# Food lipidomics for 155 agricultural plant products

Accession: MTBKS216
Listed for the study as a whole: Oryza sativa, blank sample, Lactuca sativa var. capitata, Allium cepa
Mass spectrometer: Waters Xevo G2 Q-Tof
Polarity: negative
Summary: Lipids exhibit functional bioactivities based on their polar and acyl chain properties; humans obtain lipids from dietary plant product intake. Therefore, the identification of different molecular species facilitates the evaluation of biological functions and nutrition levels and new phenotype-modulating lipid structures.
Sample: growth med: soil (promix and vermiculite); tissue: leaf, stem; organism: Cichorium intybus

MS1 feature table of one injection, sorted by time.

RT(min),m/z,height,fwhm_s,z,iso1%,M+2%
5.42,1211.082,1.8e2,3,-,-,-
5.42,846.463,1.8e2,6,-,-,-
5.42,705.585,6.4e2,5,-,-,-
5.42,696.619,1.9e2,3,-,-,-
5.43,812.621,7.3e2,1,-,-,-
5.43,734.568,5.3e2,3,-,-,-
5.43,1077.715,4.8e2,3,-,-,-
5.43,803.584,4.4e2,5,1,64,-
5.43,322.718,2.3e2,2,-,-,-
5.43,696.472,6.8e2,2,-,-,-
5.43,636.602,4.6e2,5,1,33,-
5.43,751.644,4.4e2,2,-,-,-
5.43,815.578,2.5e2,2,-,-,-
5.43,672.464,5.8e2,6,-,-,-
5.43,750.642,4.0e2,5,-,-,-
5.43,767.603,3.6e2,4,-,-,-
5.43,803.614,3.5e2,2,-,-,-
5.43,726.617,3.3e2,2,-,-,-
5.43,159.975,2.5e2,2,-,-,-
5.43,940.689,2.1e2,2,-,-,-
5.44,1078.736,4.7e2,3,-,-,-
5.44,197.810,4.2e2,3,-,-,-
5.44,854.590,3.6e2,3,-,-,-
5.44,1001.754,3.0e2,2,-,-,-
5.44,780.627,2.8e2,3,-,-,-
5.44,674.577,4.5e2,5,-,-,-
5.44,756.620,3.5e2,4,-,-,-
5.44,182.838,2.3e2,2,-,-,-
5.44,134.036,1.8e2,5,-,-,-
5.44,812.534,1.6e2,3,-,-,-
5.45,814.561,4.0e2,2,-,-,-
5.45,751.628,3.8e2,1,-,-,-
5.45,124.054,3.1e2,1,-,-,-
5.45,865.646,2.8e2,2,-,-,-
5.45,144.886,2.7e2,3,-,-,-
5.45,706.578,2.6e2,2,-,-,-
5.45,952.523,2.4e2,2,-,-,-
5.45,684.609,5.4e2,2,-,-,-
5.45,495.470,1.7e2,2,-,-,-
5.46,536.472,5.4e2,3,-,-,-
5.46,197.807,2.9e2,1,-,-,-
5.46,673.483,2.6e2,2,-,-,-
5.46,493.462,4.2e2,3,1,39,-
5.46,784.601,3.4e2,4,-,-,-
5.46,409.409,3.0e2,2,-,-,-
5.46,844.608,2.4e2,3,-,-,-
5.46,705.594,5.7e2,2,-,-,-
5.46,767.618,5.0e2,3,-,-,-
5.46,859.606,2.9e2,5,-,-,-
5.46,840.587,2.6e2,7,-,-,-
5.47,856.610,5.6e2,7,-,-,-
5.47,858.615,3.7e2,6,-,-,-
5.47,714.626,3.6e2,3,-,-,-
5.47,841.590,2.5e2,3,-,-,-
5.47,853.624,2.0e2,1,-,-,-
5.47,1077.746,3.9e2,2,-,-,-
5.47,870.617,3.8e2,5,-,-,-
5.47,219.844,2.5e2,2,-,-,-
5.47,1049.529,1.9e2,4,-,-,-
5.47,137.013,1.8e2,4,-,-,-
5.48,783.591,7.0e2,4,-,-,-
5.48,1001.745,6.7e2,2,1,41,-
5.48,954.661,5.2e2,4,1,77,-
5.48,954.547,3.7e2,2,-,-,-
5.48,905.719,1.9e2,3,-,-,-
5.49,857.691,6.4e2,4,-,-,-
5.49,1012.576,6.0e2,3,-,-,-
5.49,622.470,6.5e2,3,-,-,-
5.49,869.621,6.0e2,9,-,-,-
5.49,810.601,5.8e2,3,-,-,-
5.49,489.426,5.7e2,6,-,-,-
5.51,996.581,5.9e2,4,-,-,-
5.51,800.603,5.4e2,5,-,-,-
5.51,857.704,3.1e2,5,-,-,-
5.51,935.533,2.5e2,7,-,-,-
5.52,1010.577,2.9e2,4,-,-,-
5.52,1016.661,2.9e2,5,-,-,-
5.52,121.043,1.5e2,3,-,-,-
5.53,936.524,3.3e2,5,-,-,-
5.53,535.481,1.8e2,7,-,-,-
5.54,987.563,7.3e2,5,1,86,-
5.54,1012.561,5.1e2,4,1,60,-
5.54,853.632,3.3e2,4,-,-,-
5.54,1008.541,2.2e2,4,-,-,-
5.54,1081.389,1.9e2,4,-,-,-
5.54,896.672,1.7e2,7,-,-,-
5.55,109.035,6.1e2,4,-,-,-
5.55,1006.538,5.9e2,6,-,-,-
5.55,1003.571,5.7e2,6,-,-,-
5.55,571.494,4.4e2,7,-,-,-
5.55,961.562,4.2e2,3,-,-,-
5.55,843.574,3.6e2,4,-,-,-
5.55,320.717,3.4e2,5,-,-,-
5.57,800.622,5.5e2,5,-,-,-
5.57,532.451,2.9e2,4,-,-,-
5.57,1007.557,2.5e2,4,-,-,-
5.58,842.585,6.3e2,2,-,-,-
5.58,981.542,3.2e2,4,-,-,-
5.58,1014.550,3.1e2,5,-,-,-
5.58,1085.460,2.1e2,5,-,-,-
